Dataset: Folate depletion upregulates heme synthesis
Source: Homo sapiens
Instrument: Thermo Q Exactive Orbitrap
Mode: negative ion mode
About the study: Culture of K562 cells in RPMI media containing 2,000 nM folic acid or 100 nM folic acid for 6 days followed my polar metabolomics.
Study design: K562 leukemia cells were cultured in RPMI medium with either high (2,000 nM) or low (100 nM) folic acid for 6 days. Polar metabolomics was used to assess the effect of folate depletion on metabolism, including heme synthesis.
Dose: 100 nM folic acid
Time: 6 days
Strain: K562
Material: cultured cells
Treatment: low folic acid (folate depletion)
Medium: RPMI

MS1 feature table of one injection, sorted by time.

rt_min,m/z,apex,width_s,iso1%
12.12,85.029,1.5e5,15,-
12.12,376.041,1.3e5,45,-
12.12,458.937,1.2e5,10,-
12.12,198.004,1.1e5,22,-
12.12,678.988,1.0e5,12,15
12.12,335.043,8.4e4,13,-
12.14,360.971,3.7e5,28,-
12.16,212.989,1.0e5,17,-
12.20,87.009,1.7e5,24,-
12.20,191.029,1.3e5,20,-
12.20,191.027,1.0e5,20,-
12.23,294.993,7.6e5,17,-
12.23,264.952,6.2e5,42,6
12.23,293.997,2.3e5,15,-
12.23,370.041,1.4e5,13,18
12.23,205.035,8.3e4,17,-
12.27,372.971,2.4e5,17,14
12.29,342.047,6.2e5,14,17
12.29,368.999,2.7e5,16,-
12.31,251.469,4.7e5,16,24
12.31,272.041,2.8e5,13,12
12.31,604.070,2.1e5,12,17
12.31,259.009,2.1e5,13,13
12.31,154.015,1.2e5,31,-
12.31,503.960,1.1e5,13,-
12.31,228.051,7.6e4,14,-
12.32,503.945,2.3e5,18,41
12.32,344.062,1.5e5,11,13
12.32,431.046,8.1e4,20,22
12.34,127.004,2.4e5,20,-
12.34,402.011,1.6e5,15,-
12.34,287.041,1.0e5,37,-
12.34,322.041,9.2e4,31,-
12.34,292.031,9.0e4,20,-
12.34,453.089,8.1e4,13,22
12.38,357.046,1.7e5,18,-
12.38,337.041,1.2e5,20,9
12.38,401.036,1.1e5,20,-
12.38,161.009,8.8e4,44,-
12.40,233.030,8.3e4,12,-
12.41,274.020,9.0e4,13,-
12.43,413.036,1.1e5,16,17
12.45,328.031,1.5e5,16,-
12.49,269.015,1.0e5,22,-
12.49,78.959,1.0e5,33,-
12.52,99.009,6.3e5,9,-
12.52,142.998,1.8e5,22,-
12.52,157.007,1.1e5,13,-
12.52,269.045,1.0e5,19,-
12.56,143.108,2.9e5,151,-
12.56,115.999,7.5e4,18,-
12.58,422.087,1.8e5,12,13
12.60,157.008,1.2e5,11,-
12.63,136.040,8.4e4,18,-
12.67,197.986,7.5e4,20,-
12.71,216.999,1.3e5,18,-
12.71,273.025,7.7e4,14,-
12.74,185.045,2.1e5,13,-
12.76,318.047,1.1e5,19,-
12.76,338.049,9.4e4,15,-
12.78,388.945,7.3e5,36,7
12.78,304.061,3.8e5,12,13
12.78,337.041,2.0e5,14,-
12.78,386.036,1.6e5,25,-
12.78,214.987,1.0e5,15,-
12.78,131.082,8.8e4,15,-
12.84,303.036,1.7e5,13,12
12.84,410.927,1.0e5,33,-
12.85,370.021,1.0e5,15,-
12.85,291.036,9.7e4,15,-
12.85,239.003,9.6e4,20,-
12.89,403.052,5.6e5,16,18
12.89,290.051,2.7e5,23,-
12.89,340.031,1.5e5,14,16
12.91,288.036,8.3e4,27,-
12.93,201.004,1.9e5,24,-
12.93,258.025,1.1e5,11,11
12.94,331.031,7.4e4,14,-
12.96,133.014,4.9e5,18,5
12.96,90.971,3.8e5,13,-
12.96,177.004,1.6e5,15,-
12.96,320.026,1.3e5,15,-
12.96,601.010,9.2e4,14,-
12.96,115.004,9.1e4,22,-
12.96,442.017,8.5e4,19,-
12.96,302.052,8.3e4,18,17
12.98,287.041,1.8e5,15,16
12.98,271.472,1.5e5,16,22
13.00,350.036,3.8e5,12,13
13.00,543.950,3.6e5,18,26
13.00,204.015,2.3e5,18,-
13.00,330.047,1.9e5,15,10
13.00,304.031,1.7e5,18,13
13.00,147.030,1.4e5,15,-
13.00,225.004,1.0e5,50,-
13.00,559.931,9.9e4,16,-
13.07,492.093,1.2e5,16,21
13.09,475.048,8.5e4,13,23
13.11,453.066,6.7e5,13,14
13.11,226.029,4.9e5,12,-
13.11,240.871,9.1e4,14,-
13.14,240.015,1.7e5,13,-
13.14,343.042,1.0e5,13,12
13.22,159.030,2.6e5,15,-
13.24,301.020,1.1e5,15,17
13.25,231.014,3.7e5,31,-
13.25,199.025,1.4e5,125,-
13.25,132.030,1.4e5,15,-
13.25,277.056,1.3e5,15,15
13.40,328.031,4.4e5,17,15
13.40,293.015,1.9e5,22,-
13.44,332.026,1.8e5,29,12
13.44,142.999,8.5e4,15,-
13.47,161.009,3.4e5,15,-
13.47,204.999,8.0e4,17,-
13.51,187.025,3.5e5,13,-
13.51,217.035,1.6e5,13,-
13.51,262.020,1.2e5,10,-
13.51,239.019,9.4e4,16,-
13.51,216.999,8.2e4,15,-
13.51,146.046,7.9e4,17,-
13.54,342.044,6.2e5,12,11
13.54,364.026,2.3e5,12,12
13.54,216.051,2.2e5,13,-
13.54,111.009,1.5e5,15,-
13.54,110.024,1.4e5,13,-
13.54,159.527,1.2e5,13,-
13.54,127.004,1.2e5,15,-
13.54,424.036,1.2e5,9,13
13.54,358.009,1.1e5,11,16
13.54,284.041,1.0e5,10,-
13.54,379.991,9.1e4,10,11
13.54,173.009,8.2e4,15,-
13.54,261.025,7.7e4,17,-
13.58,323.025,1.7e5,14,10
13.58,211.025,1.5e5,50,-
13.58,386.008,9.0e4,14,21
13.62,186.004,4.2e5,17,-
13.62,114.020,3.2e5,11,-
13.65,227.020,2.3e5,15,12
13.65,240.015,1.2e5,13,-
13.65,140.983,1.1e5,9,-
13.69,153.067,3.0e5,37,7
13.73,381.058,1.7e5,21,19
13.76,157.014,9.8e4,11,-
13.94,315.047,4.3e5,14,10
13.94,122.967,1.2e5,101,-
13.98,145.098,7.6e5,24,6
14.02,125.024,1.8e5,24,9
14.02,114.020,1.6e5,9,-
14.02,133.014,8.0e4,57,-
14.05,197.009,3.6e5,24,9
14.05,90.971,3.6e5,92,-
14.05,188.939,1.9e5,85,-
14.05,228.932,1.2e5,49,-
14.16,273.025,2.0e5,15,13
14.20,262.907,7.4e4,48,-
14.22,222.915,1.9e5,55,-
14.35,131.082,3.0e5,7,-
14.35,155.035,2.2e5,24,-
14.35,181.014,2.1e5,37,-
14.35,137.024,1.8e5,26,-
14.37,331.067,2.0e5,22,14
14.53,195.086,6.6e5,28,7
14.53,237.124,2.3e5,305,-
14.53,105.019,2.2e5,98,-
14.53,235.079,1.6e5,29,-
14.53,203.020,1.1e5,33,-
14.53,295.034,1.1e5,29,-
14.53,117.019,8.6e4,319,-
14.53,134.046,8.2e4,26,-
14.56,156.078,2.7e5,22,8
14.56,178.060,2.6e5,28,9
14.56,391.180,1.8e5,21,-
14.56,565.293,1.1e5,15,18
14.58,521.327,1.9e5,13,21
14.60,293.176,4.7e5,275,19
14.60,290.051,2.5e5,32,11
14.60,164.056,2.1e5,28,-
14.60,347.216,2.1e5,15,16
14.60,174.102,1.3e5,22,-
14.64,223.025,3.2e5,133,-
14.64,114.020,2.2e5,11,-
14.64,229.062,1.7e5,27,-
14.64,235.121,1.3e5,83,18
14.64,301.050,1.2e5,35,-
14.64,294.134,8.6e4,107,-
14.67,186.004,2.1e5,13,-
14.67,183.113,2.0e5,22,-
14.78,154.947,5.7e5,225,-
14.78,173.957,1.5e5,234,21
14.78,174.955,9.4e4,227,-
14.78,96.977,8.5e4,63,-
14.80,232.924,2.3e5,179,-
14.93,194.906,1.6e5,118,-
14.93,94.993,1.6e5,144,-
14.93,116.928,1.2e5,111,-
15.04,90.971,3.4e5,9,-
15.29,186.004,1.0e5,9,-
15.29,114.020,8.0e4,9,-
